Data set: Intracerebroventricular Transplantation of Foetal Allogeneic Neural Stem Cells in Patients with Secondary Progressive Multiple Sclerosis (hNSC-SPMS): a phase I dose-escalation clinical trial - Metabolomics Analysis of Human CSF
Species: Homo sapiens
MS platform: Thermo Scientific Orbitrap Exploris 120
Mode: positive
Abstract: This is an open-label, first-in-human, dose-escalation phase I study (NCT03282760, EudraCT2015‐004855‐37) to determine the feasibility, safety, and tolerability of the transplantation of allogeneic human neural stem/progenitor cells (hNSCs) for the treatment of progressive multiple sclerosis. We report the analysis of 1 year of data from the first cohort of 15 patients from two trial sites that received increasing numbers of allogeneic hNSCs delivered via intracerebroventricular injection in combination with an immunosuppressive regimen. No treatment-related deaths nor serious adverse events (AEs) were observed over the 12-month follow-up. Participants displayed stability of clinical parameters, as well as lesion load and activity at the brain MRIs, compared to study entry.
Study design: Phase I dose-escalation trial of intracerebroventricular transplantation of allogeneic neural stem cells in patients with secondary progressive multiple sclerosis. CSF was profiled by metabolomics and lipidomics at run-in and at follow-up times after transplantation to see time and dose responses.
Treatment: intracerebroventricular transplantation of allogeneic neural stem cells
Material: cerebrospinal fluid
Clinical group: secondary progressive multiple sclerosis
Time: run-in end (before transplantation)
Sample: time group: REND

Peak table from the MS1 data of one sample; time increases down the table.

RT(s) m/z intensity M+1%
143 375.3106 9.8e4 -
143 339.2895 8.8e4 -
143 632.1538 7.7e4 -
143 745.1547 6.0e4 -
143 669.2428 4.8e4 -
144 637.1092 4.9e5 46
144 465.2801 2.7e5 27
144 533.2675 4.9e4 -
144 430.9139 8.0e5 -
144 417.3453 7.3e5 22
144 388.2824 4.3e5 -
144 443.0313 4.2e5 29
144 294.9390 4.1e5 -
144 741.1960 1.9e5 72
144 465.0133 1.5e5 33
144 702.8639 1.4e5 -
144 427.0677 1.3e5 -
144 338.2304 1.1e5 -
144 218.9197 9.1e4 -
144 335.2194 8.1e4 -
144 73.0465 5.6e4 -
144 683.0438 5.5e4 -
144 242.5325 5.3e4 -
144 600.9885 5.3e4 -
144 169.0523 5.1e4 -
144 150.0444 4.8e4 -
144 167.0554 7.8e5 -
144 369.2248 6.9e5 -
144 298.0819 5.8e5 9
144 355.0700 4.6e5 -
144 406.1386 4.6e5 24
144 149.0449 4.3e5 -
144 135.0029 3.7e5 -
144 415.0871 3.4e5 -
144 190.0714 3.0e5 -
144 270.9777 2.5e5 -
144 433.0757 2.4e5 26
144 281.0510 1.6e5 -
144 225.0604 1.5e5 -
144 634.8765 1.5e5 -
144 547.0699 1.2e5 -
144 356.0689 1.1e5 -
144 396.0703 1.1e5 -
144 80.9479 9.1e4 -
144 357.0670 8.4e4 -
144 168.0550 7.7e4 -
144 393.1054 6.6e4 -
144 431.1334 6.1e4 -
144 474.9402 5.7e4 -
144 375.0950 5.2e4 -
144 338.1090 4.9e4 -
144 87.0918 6.6e5 -
144 101.0711 2.5e5 -
144 95.0605 1.4e5 -
144 313.2349 1.4e5 18
144 445.2562 9.0e4 -
144 488.8726 6.4e4 -
144 114.0664 6.1e4 -
144 434.1696 4.6e4 -
145 463.2644 4.5e5 30
145 373.2949 4.5e5 25
145 390.3216 4.2e5 26
145 566.8889 2.6e5 -
145 599.2395 1.5e5 -
145 209.1536 1.3e5 -
145 192.0841 1.1e5 -
145 608.8773 1.1e5 -
145 69.0446 9.8e4 -
145 420.8851 9.0e4 -
145 667.2268 7.2e4 -
145 556.8602 4.8e4 -
145 239.0950 3.8e5 -
145 407.1017 3.4e5 -
145 628.1952 3.0e5 49
145 367.2456 1.8e5 -
145 221.0844 1.5e5 -
145 361.2222 1.4e5 -
145 105.9538 9.8e4 -
145 926.2487 9.1e4 -
145 795.2042 8.9e4 76
145 368.3158 8.9e4 -
145 912.1973 8.4e4 89
145 928.2476 7.4e4 -
145 790.2488 6.0e4 70
145 835.1236 5.1e4 -
145 762.1807 4.9e4 -
145 555.0795 4.2e5 40
145 509.0741 1.6e5 42
145 776.2326 1.0e5 -
145 577.0615 7.1e4 -
146 366.3002 2.1e5 20
146 311.2193 1.4e5 -
146 306.2640 1.3e5 -
146 631.0777 2.7e5 -
146 567.0615 2.3e5 -
146 103.9556 2.2e5 -
146 585.0723 2.0e5 -
146 653.0599 1.2e5 -
146 195.1016 9.4e4 -
146 389.2857 9.2e4 -
146 637.1090 7.5e5 53
146 632.1537 2.7e5 -
146 584.1867 1.4e5 -
146 584.0931 1.0e5 -
146 394.3292 9.9e4 -
146 597.1162 7.1e4 -
146 89.5068 3.9e5 -
146 282.2792 6.6e4 -
146 88.1122 6.5e4 -
147 87.0918 5.4e5 -
147 547.0590 1.7e5 38
147 82.0527 1.0e5 -
147 279.1591 7.2e5 -
147 733.2426 6.1e5 -
147 724.1440 4.7e5 -
147 406.2929 4.3e5 32
147 370.0567 3.1e5 -
147 149.0233 2.2e5 -
147 739.1066 2.1e5 -
147 489.3401 2.0e5 -
147 373.1049 1.4e5 -
147 261.1309 1.3e5 -
147 773.0730 8.3e4 -
147 268.9783 8.3e4 -
147 556.1557 8.5e5 38
147 687.1855 5.3e5 -
147 844.1447 3.5e5 -
147 565.1059 2.0e5 -
147 80.0370 2.0e5 -
147 360.0281 1.1e5 -
147 401.2874 5.4e5 -
147 725.1417 4.3e5 -
147 320.2562 2.3e5 -
147 733.1466 2.1e5 -
147 740.1068 2.1e5 72
147 373.0805 1.9e5 -
147 797.1385 1.3e5 -
147 341.0176 8.6e4 -
147 728.2113 8.6e4 -
147 67.0416 7.1e4 -
148 382.0445 3.3e5 -
148 322.0778 3.1e5 -
148 521.1362 1.8e5 -
148 73.0465 1.2e5 -
148 225.0429 1.2e5 -
148 315.0931 6.8e5 -
148 357.2613 6.0e5 -
148 299.0618 6.0e5 -
148 308.0257 3.1e5 -
148 299.0794 2.9e5 -
148 677.1217 1.6e5 -
148 779.1551 1.6e5 -
148 522.1365 1.5e5 -
148 326.3782 1.5e5 -
148 249.0586 1.2e5 -
148 224.0633 8.8e5 -
148 692.1453 6.4e5 -
148 298.0817 4.8e5 -
148 691.1403 4.6e5 -
148 843.1438 4.4e5 -
148 688.1866 3.3e5 -
148 359.0286 3.2e5 -
148 726.1414 3.0e5 -
148 447.1001 2.7e5 -
148 671.1533 1.9e5 -
148 174.1277 1.7e5 -
148 765.1285 1.7e5 -
148 190.0714 1.3e5 -
148 300.0612 1.3e5 -
149 845.1431 2.9e5 46
149 694.1433 2.0e5 -
149 392.3136 1.5e5 -
149 911.1320 1.2e5 -
149 241.0742 1.1e5 -
149 248.0590 8.3e5 -
149 734.2422 2.8e5 -
149 281.0514 2.5e5 -
149 716.2289 2.0e5 72
149 503.1075 1.2e5 -
149 361.0255 1.0e5 -
149 693.1468 1.6e5 -
149 184.9855 1.3e5 -
150 82.0482 5.8e4 -
150 547.0588 1.5e5 -
150 727.1399 9.0e4 -
150 141.9586 7.8e4 -
150 225.0428 7.3e4 -
150 205.0171 4.8e4 -
150 531.3505 2.6e5 -
150 145.9792 1.6e5 -
150 523.1827 1.6e5 -
150 69.0447 1.5e5 -
150 394.3291 1.2e5 -
150 150.1277 8.8e4 -
150 147.9837 3.0e5 -
150 123.9645 2.9e5 -
150 283.2243 1.3e5 -
150 170.0964 1.1e5 -
150 683.4341 5.8e4 -
150 122.0966 4.6e4 -
151 723.1434 7.6e5 -
151 145.9855 7.4e5 -
151 487.3244 3.6e5 31
151 158.0964 1.2e5 -
151 443.2981 6.7e5 23
151 103.9555 3.4e5 -
151 79.0291 9.8e4 -
151 147.9773 7.9e4 -
151 113.9638 7.2e4 -
151 337.0751 6.0e4 -
151 414.0902 5.7e4 -
151 100.0759 5.0e4 -
151 284.9101 4.7e4 -
151 280.2635 8.5e5 17
151 298.2741 8.5e5 17
151 339.3006 1.0e5 -
151 348.2878 9.0e4 -
151 778.2316 7.0e4 -
151 847.1124 6.7e4 -
151 100.1123 6.5e4 -
151 308.2948 6.5e4 -
151 706.1746 6.3e4 -
151 263.2369 5.1e4 -
151 156.1383 4.5e4 -
151 711.1291 3.0e5 49
151 343.3319 1.3e5 -
151 171.1492 6.0e4 -
151 639.4087 5.9e4 -
151 501.1076 5.9e4 -
152 412.0929 3.4e5 8
152 105.9537 2.0e5 -
152 112.0181 9.2e4 -
152 561.1289 8.5e4 -
152 595.3821 8.4e4 34
152 556.8604 8.0e4 -
152 796.2050 5.5e4 -
152 304.8943 5.4e4 -
152 450.0786 5.1e4 -
152 590.4268 5.0e4 -
152 121.9663 7.2e5 -
152 80.0495 5.3e5 -
152 103.9556 3.5e5 -
152 542.9278 4.8e4 -
152 432.9182 4.6e4 -
152 113.0711 4.9e5 6
152 83.0605 1.7e5 -
152 551.3558 1.1e5 25
152 311.2193 5.0e4 -
153 628.1951 2.5e5 54
153 352.2459 2.5e5 -
153 593.1580 2.1e5 55
153 635.1479 1.7e5 37
153 776.2326 1.4e5 55
153 554.1763 9.5e4 -
153 170.1175 8.0e4 -
153 926.2488 7.1e4 75
153 388.2824 6.1e4 -
153 110.5218 5.7e4 -
153 546.4008 4.7e4 -
153 635.8801 4.7e4 -
153 561.1110 6.5e5 42
153 303.2530 4.2e5 18
153 857.1859 3.1e5 75
153 932.2048 1.9e5 -
153 507.3295 1.7e5 36
153 852.2305 1.4e5 66
153 621.0777 1.2e5 55
153 651.1248 1.1e5 48
153 912.1974 7.9e4 87
153 220.1163 7.0e4 -
153 784.1866 6.3e4 -
153 521.1186 6.0e4 -
153 701.1381 4.9e4 -
153 346.2717 3.4e5 20
153 623.0571 3.2e5 50
153 285.2425 3.1e5 15
153 618.1017 2.9e5 55
153 463.3033 2.5e5 25
153 691.0447 2.4e5 -
153 713.0266 1.1e5 41
153 406.2929 8.1e4 -
153 917.1529 6.4e4 91
153 547.3819 5.8e4 -
153 556.1553 5.7e4 38
153 141.1023 5.6e4 -
153 781.0139 4.9e4 -
153 399.2143 4.6e4 -
153 403.2327 4.1e5 27
153 419.2769 3.3e5 26
153 395.2769 2.8e5 19
153 783.1668 8.8e4 71
153 88.0758 5.0e4 -
154 392.3136 4.7e5 24
154 124.0871 3.1e5 -
154 781.1882 2.9e5 -
154 375.2506 2.9e5 21
154 617.1555 2.1e5 54
154 83.0605 2.0e5 -
154 363.2506 1.9e5 -
154 449.0788 1.5e5 -
154 493.0429 1.4e5 -
154 370.3317 1.3e5 -
154 324.2898 8.8e4 -
154 503.3557 8.2e4 -
154 101.0712 6.8e4 -
154 329.1595 6.3e4 -
154 373.2952 5.1e4 -
154 165.1135 5.1e4 -
154 842.1559 4.9e4 -
154 390.2980 5.0e5 23
154 612.2002 3.8e5 53
154 431.0680 2.6e5 22
154 637.1093 2.0e5 44
154 278.2479 1.8e5 21
154 334.3106 1.8e5 -
154 783.1871 1.4e5 -
154 471.0606 1.4e5 26
154 368.3160 1.3e5 24
154 488.8726 1.2e5 -
154 693.1175 9.9e4 62
154 540.0484 8.7e4 -
154 688.1623 8.5e4 62
154 474.9402 6.7e4 -
154 523.1828 6.7e4 -
154 459.3295 1.8e5 -
154 632.1539 1.0e5 -
154 567.8924 6.5e4 -
155 415.3036 4.0e5 -
155 711.1285 3.6e5 -
155 323.0770 1.3e5 -
155 508.1892 7.7e5 31
155 284.3312 7.7e5 26
155 168.0550 6.0e5 -
155 543.0717 5.8e5 -
155 545.0683 4.1e5 -
155 341.2664 3.6e5 -
155 621.0883 3.2e5 -
155 177.0398 2.9e5 -
155 73.0465 2.8e5 -
155 597.1262 2.7e5 -
155 282.0510 2.6e5 -
155 301.0586 2.5e5 -
155 174.0401 2.3e5 -
155 264.0902 1.9e5 -
155 375.0951 1.6e5 -
155 499.9042 1.4e5 -
155 67.0416 1.1e5 -
155 243.9414 7.6e4 -
155 467.1236 8.3e5 32
155 566.8890 8.2e5 -
155 355.0701 7.8e5 35
155 241.0742 7.6e5 -
155 322.0777 7.2e5 -
155 713.1069 5.2e5 59
155 634.8765 4.7e5 -
155 484.1504 4.6e5 -
155 150.0445 4.4e5 -
155 300.0610 3.6e5 -
155 608.8774 3.6e5 -
155 517.0503 3.1e5 -
155 249.0585 2.6e5 -
155 191.0709 2.3e5 -
155 207.0294 2.2e5 -
155 338.1089 2.2e5 -
155 782.1888 2.2e5 -
155 207.0329 2.1e5 -
155 469.0835 1.9e5 -
155 505.1517 1.8e5 -
155 147.0663 1.8e5 -
155 147.0643 1.8e5 -
155 283.0484 1.7e5 -
155 242.0737 1.5e5 -
155 225.0431 1.3e5 -
155 250.0557 1.2e5 -
155 383.2043 1.2e5 -
155 101.1076 1.1e5 -
155 207.0867 9.6e4 -
156 374.3030 6.4e5 -
156 770.8513 3.0e5 -
156 838.8387 2.6e5 -
156 906.8262 1.4e5 -
156 324.0745 1.1e5 -
156 79.0291 1.1e5 -
156 703.8679 8.5e4 -
156 931.2044 3.7e5 88
156 917.1532 2.6e5 -
156 140.0682 2.2e5 -
156 437.1940 2.0e5 26
156 220.1163 1.4e5 -
156 283.2244 4.5e5 -
156 303.2530 4.2e5 -
156 285.2425 2.7e5 -
156 425.3238 2.2e5 -
156 372.2873 2.2e5 -
156 685.4363 5.2e4 -
157 702.2141 8.7e5 61
157 852.2308 6.4e5 69
157 270.2792 5.7e5 16
157 561.1110 5.0e5 45
157 705.2115 1.9e5 33
